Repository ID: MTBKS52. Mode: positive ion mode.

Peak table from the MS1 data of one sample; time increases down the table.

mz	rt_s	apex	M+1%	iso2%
169.016	116	3.6e1	-	-
186.959	116	2.8e1	-	-
111.022	116	1.4e1	-	-
139.018	117	5.1e0	-	-
135.945	117	4.1e0	-	-
193.931	117	4.1e0	-	-
449.219	118	6.1e0	-	-
143.961	119	1.6e1	-	-
270.399	119	8.0e0	-	-
112.015	119	5.1e0	-	-
241.150	120	2.4e1	-	-
241.882	120	8.8e0	-	-
307.587	120	6.1e0	-	-
100.511	120	6.1e0	-	-
193.935	120	7.1e0	-	-
233.150	121	3.9e1	-	-
518.238	121	5.1e0	-	-
127.044	121	3.0e0	-	-
258.146	122	2.8e1	-	-
186.083	123	9.4e0	-	-
102.129	123	7.1e0	-	-
101.019	123	3.0e0	-	-
140.035	124	3.0e0	-	-
115.964	124	1.1e1	-	-
163.941	124	6.1e0	-	-
129.997	124	3.0e0	-	-
124.967	124	3.0e0	-	-
241.151	125	1.7e1	-	-
140.966	125	4.2e0	-	-
299.065	125	3.0e0	-	-
261.143	126	3.3e1	-	-
117.938	126	1.3e1	-	-
348.070	126	1.2e1	-	-
113.020	126	4.1e0	-	-
233.988	127	4.1e0	-	-
127.033	127	3.0e0	-	-
184.063	127	1.9e1	-	-
131.977	127	5.1e0	-	-
112.020	128	9.2e0	-	-
169.977	128	7.1e0	-	-
154.968	128	5.8e0	-	-
124.952	128	5.1e0	-	-
149.048	128	3.0e0	-	-
199.178	129	3.0e0	-	-
115.070	129	3.0e0	-	-
384.018	130	1.7e1	-	-
100.509	130	1.1e1	-	-
142.975	130	9.1e0	-	-
333.178	130	7.8e0	-	-
152.055	130	6.1e0	-	-
140.996	130	6.1e0	-	-
139.019	130	6.1e0	-	-
147.037	130	3.0e0	-	-
169.013	131	4.1e0	-	-
203.080	131	1.6e1	-	-
268.108	132	1.5e1	-	-
202.957	132	1.2e1	-	-
258.892	132	7.4e0	-	-
199.144	132	4.1e0	-	-
432.244	132	4.1e0	-	-
322.093	133	6.1e0	-	-
173.079	133	3.7e1	-	-
115.967	133	1.0e1	-	-
151.095	134	2.0e1	-	-
269.111	134	1.9e1	-	-
111.980	134	1.1e1	-	-
112.962	134	1.0e1	-	-
131.934	134	3.0e0	-	-
116.976	134	3.0e0	-	-
143.959	135	1.3e1	-	-
412.042	135	1.0e1	-	-
270.142	135	7.1e0	-	-
155.006	135	6.1e0	-	-
137.967	135	5.1e0	-	-
306.047	135	2.2e1	-	-
114.965	135	8.1e0	-	-
129.032	135	4.1e0	-	-
186.959	136	3.2e1	-	-
112.015	136	7.1e0	-	-
102.014	136	6.1e0	-	-
239.103	136	2.1e1	-	-
241.891	136	1.0e1	-	-
136.072	137	7.5e0	-	-
356.029	137	1.4e1	-	-
112.958	137	1.2e1	-	-
158.005	138	1.4e1	-	-
115.962	139	1.5e1	-	-
156.963	139	1.2e1	-	-
308.126	139	5.6e0	-	-
110.016	139	5.1e0	-	-
148.052	139	3.0e0	-	-
388.222	139	1.9e1	-	-
169.005	139	5.1e0	-	-
230.941	139	3.0e0	-	-
145.935	140	1.6e1	-	-
331.199	140	1.4e1	-	-
100.507	140	7.9e0	-	-
169.980	140	6.1e0	-	-
132.101	140	5.1e0	-	-
283.133	140	3.0e1	-	-
117.959	140	6.3e0	-	-
102.089	140	3.0e0	-	-
114.972	141	1.3e1	-	-
112.021	141	5.6e0	-	-
223.070	141	3.0e0	-	-
186.959	143	3.4e1	-	-
179.049	143	2.2e1	-	-
130.009	143	8.4e0	-	-
102.015	143	4.1e0	-	-
271.076	143	2.2e1	-	-
184.991	143	5.1e0	-	-
112.017	144	1.1e1	-	-
120.085	144	5.1e0	-	-
535.135	145	1.2e1	-	-
162.028	145	6.1e0	-	-
186.956	146	3.8e1	-	-
142.970	146	1.0e1	-	-
169.054	146	2.5e1	-	-
305.130	146	2.4e1	-	-
130.046	146	5.1e0	-	-
156.958	147	8.1e0	-	-
173.130	147	6.1e0	-	-
130.014	147	6.1e0	-	-
299.077	147	5.1e0	-	-
139.021	148	8.1e0	-	-
112.952	148	7.1e0	-	-
137.963	148	5.1e0	-	-
117.930	149	5.1e0	-	-
138.969	149	3.0e0	-	-
117.958	149	5.1e0	-	-
286.179	150	3.7e1	-	-
116.071	150	2.5e1	-	-
111.984	150	1.4e1	-	-
100.507	150	7.1e0	-	-
322.098	150	7.1e0	-	-
110.016	152	6.2e0	-	-
490.189	152	4.1e0	-	-
185.990	152	3.0e0	-	-
149.059	153	3.7e1	-	-
103.055	153	2.8e1	-	-
121.952	153	4.1e0	-	-
143.961	154	9.1e0	-	-
163.935	155	3.0e0	-	-
111.981	155	1.2e1	-	-
186.960	156	3.4e1	-	-
434.167	156	4.1e1	-	-
236.944	156	8.1e0	-	-
202.947	156	6.1e0	-	-
201.004	157	4.1e0	-	-
158.006	158	1.9e1	-	-
139.989	158	6.1e0	-	-
130.008	158	5.1e0	-	-
156.972	158	1.3e1	-	-
112.013	158	8.0e0	-	-
139.030	158	3.0e0	-	-
159.968	159	7.5e0	-	-
177.108	159	6.1e0	-	-
117.935	160	9.1e0	-	-
185.133	160	7.1e0	-	-
123.046	160	6.1e0	-	-
201.123	160	5.9e0	-	-
131.971	160	4.1e0	-	-
114.970	161	1.4e1	-	-
182.975	161	1.1e1	-	-
209.103	161	2.1e1	-	-
241.876	161	9.1e0	-	-
126.955	161	5.1e0	-	-
348.046	161	3.0e0	-	-
441.150	162	4.2e1	-	-
202.106	162	2.5e1	-	-
100.508	162	1.5e1	-	-
110.021	162	8.1e0	-	-
110.016	163	8.1e0	-	-
202.949	163	7.1e0	-	-
112.959	164	1.1e1	-	-
116.069	164	4.1e0	-	-
149.035	164	7.1e0	-	-
144.988	164	3.0e0	-	-
101.509	165	3.0e0	-	-
171.024	166	1.4e1	-	-
156.974	166	1.1e1	-	-
117.939	167	1.1e1	-	-
156.963	167	1.0e1	-	-
187.968	167	5.1e0	-	-
452.173	167	4.1e0	-	-
143.953	167	7.6e0	-	-
114.070	168	5.1e0	-	-
195.923	168	5.1e0	-	-
111.518	168	4.1e0	-	-
179.042	168	3.0e0	-	-
129.954	168	3.0e0	-	-
100.508	169	9.1e0	-	-
199.986	169	5.1e0	-	-
111.981	169	1.8e1	-	-
347.190	169	4.3e0	-	-
115.967	170	1.5e1	-	-
116.973	170	3.0e0	-	-
117.966	170	4.1e0	-	-
513.231	170	4.1e0	-	-
373.213	171	3.0e0	-	-
112.014	171	1.0e1	-	-
249.042	171	3.0e0	-	-
114.967	172	9.2e0	-	-
182.970	173	1.3e1	-	-
159.968	173	1.5e1	-	-
143.960	173	1.1e1	-	-
236.943	174	7.1e0	-	-
100.012	174	3.0e0	-	-
115.965	175	1.3e1	-	-
154.998	175	1.0e1	-	-
111.020	175	2.6e1	-	-
139.980	175	1.0e1	-	-
100.003	175	3.0e0	-	-
156.969	176	9.1e0	-	-
476.182	176	1.4e1	-	-
116.068	176	5.1e0	-	-
130.003	177	1.0e1	-	-
389.227	177	4.1e0	-	-
285.000	177	3.1e0	-	-
171.998	177	1.0e1	-	-
112.018	178	1.2e1	-	-
235.066	178	1.9e1	-	-
131.962	178	4.1e0	-	-
111.979	179	1.6e1	-	-
113.016	179	3.0e0	-	-
289.122	180	6.1e0	-	-
111.020	180	3.1e1	-	-
100.508	180	1.5e1	-	-
147.048	180	3.0e0	-	-
145.934	181	1.7e1	-	-
116.068	181	5.1e0	-	-
114.973	181	1.3e1	-	-
115.963	182	1.6e1	-	-
330.205	182	6.8e0	-	-
262.130	182	1.5e1	-	-
139.033	183	6.1e0	-	-
523.247	183	5.8e0	-	-
470.142	183	3.0e0	-	-
111.017	183	2.7e1	-	-
184.992	183	8.2e0	-	-
154.988	183	7.1e0	-	-
160.963	183	3.0e0	-	-
206.042	184	2.0e1	-	-
114.966	184	1.3e1	-	-
182.982	184	1.2e1	-	-
117.932	184	7.2e0	-	-
144.982	184	5.1e0	-	-
158.003	184	2.2e1	-	-
115.967	184	1.7e1	-	-
112.018	184	1.3e1	-	-
157.087	184	9.1e0	-	-
147.076	184	3.0e0	-	-
241.888	185	1.0e1	-	-
568.254	185	4.1e0	-	-
165.057	185	4.1e0	-	-
171.995	185	8.3e0	-	-
261.130	185	3.0e0	-	-
143.959	186	7.1e0	-	-
195.919	186	5.1e0	-	-
145.964	186	4.1e0	-	-
232.179	186	1.0e1	-	-
465.213	186	3.0e0	-	-
115.071	186	3.0e0	-	-
114.968	187	1.2e1	-	-
116.072	187	7.2e0	-	-
332.216	187	1.7e1	-	-
117.936	187	1.2e1	-	-
295.170	187	6.1e0	-	-
388.092	187	3.0e0	-	-
236.944	189	9.1e0	-	-
145.928	189	1.6e1	-	-
102.016	189	7.1e0	-	-
137.970	189	7.1e0	-	-
206.104	191	4.1e1	-	-
209.092	191	1.7e1	-	-
159.969	191	1.3e1	-	-
303.881	191	5.2e0	-	-
146.059	192	3.5e1	-	-
158.005	192	2.1e1	-	-
159.090	192	1.5e1	-	-
140.957	192	7.1e0	-	-
154.978	192	1.2e1	-	-
406.142	193	3.9e1	-	-
110.020	193	1.3e1	-	-
388.101	193	4.1e0	-	-
353.090	193	3.8e1	-	-
140.049	193	2.4e1	-	-
442.025	193	1.2e1	-	-
111.984	194	1.7e1	-	-
145.932	194	1.2e1	-	-
112.967	195	1.1e1	-	-
149.955	195	4.1e0	-	-
258.887	195	5.1e0	-	-
297.079	195	4.1e0	-	-
616.298	196	3.0e0	-	-
171.997	197	1.4e1	-	-
114.970	197	1.3e1	-	-
154.988	197	7.2e0	-	-
727.211	197	8.1e0	-	-
201.952	197	3.0e0	-	-
100.512	199	1.0e1	-	-
449.207	199	4.1e0	-	-
158.007	200	2.0e1	-	-
137.965	200	4.5e0	-	-
149.952	200	4.2e0	-	-
265.158	200	3.1e1	-	-
758.212	200	2.6e1	-	-
159.968	200	1.2e1	-	-
186.959	201	3.9e1	-	-
117.933	201	7.1e0	-	-
171.991	202	1.2e1	-	-
145.092	202	8.1e0	-	-
129.960	203	3.0e0	-	-
297.160	204	2.2e1	-	-
259.109	204	1.8e1	-	-
389.238	204	1.4e1	-	-
115.967	205	7.5e0	-	-
510.253	205	4.1e0	-	-
427.190	205	3.0e0	-	-
187.970	206	4.7e0	-	-
102.014	206	6.1e0	-	-
117.936	208	6.1e0	-	-
199.987	208	5.4e0	-	-
140.962	208	5.1e0	-	-
203.086	208	3.0e0	-	-
197.085	208	1.1e1	-	-
142.963	209	6.1e0	-	-
109.021	209	3.0e0	-	-
583.167	209	1.7e1	-	-
158.004	209	1.7e1	-	-
110.017	209	1.4e1	-	-
374.233	210	2.4e1	-	-
114.979	210	9.1e0	-	-
259.115	211	2.2e1	-	-
341.136	211	6.1e0	-	-
171.995	212	1.2e1	-	-
417.243	212	1.3e1	-	-
127.077	213	1.8e1	-	-
438.187	214	3.7e1	-	-
171.983	214	9.4e0	-	-
439.082	214	5.1e0	-	-
603.135	216	2.9e1	-	-
338.548	216	2.2e1	-	-
365.159	216	3.8e1	-	-
680.064	216	3.1e1	-	-
143.958	217	1.3e1	-	-
130.010	217	1.0e1	-	-
481.120	217	7.1e0	-	-
501.122	218	9.1e0	-	-
130.159	218	1.3e1	-	-
369.127	219	1.6e1	-	-
727.197	219	3.2e1	-	-
102.009	219	6.1e0	-	-
450.114	220	1.2e1	-	-
467.130	220	4.2e1	-	-
111.019	220	3.9e1	-	-
358.207	220	2.1e1	-	-
158.002	221	2.1e1	-	-
115.964	221	1.5e1	-	-
114.974	221	1.1e1	-	-
141.960	221	4.1e1	-	-
199.983	221	4.1e0	-	-
129.952	221	3.6e0	-	-
263.137	222	1.3e1	-	-
401.162	222	3.3e1	-	-
102.016	223	9.1e0	-	-
145.933	223	1.6e1	-	-
748.318	224	6.1e0	-	-
110.019	224	1.2e1	-	-
141.959	225	3.6e1	-	-
186.957	225	3.9e1	-	-
409.206	225	8.1e0	-	-
112.019	226	1.6e1	-	-
169.974	226	1.6e1	-	-
452.173	226	2.9e1	-	-
115.967	226	1.4e1	-	-
100.509	226	1.1e1	-	-
743.207	227	2.7e1	-	-
111.981	227	1.5e1	-	-
171.992	227	1.0e1	-	-
339.060	227	1.1e1	-	-
614.135	228	2.4e1	-	-
924.139	228	1.2e1	-	-
1216.229	228	1.5e1	-	-
407.157	229	1.6e1	-	-
169.979	230	1.2e1	-	-
583.741	230	1.2e1	-	-
608.621	231	3.1e1	-	-
635.537	231	7.8e0	-	-
935.259	231	5.1e0	-	-
473.251	231	1.3e1	-	-
1199.222	232	3.5e1	-	-
599.129	232	1.5e1	-	-
377.142	232	1.5e1	-	-
499.120	232	7.1e0	-	-
171.993	233	1.2e1	-	-
182.962	233	8.9e0	-	-
330.549	233	2.5e1	-	-
436.168	233	1.0e1	-	-
328.219	234	6.3e0	-	-
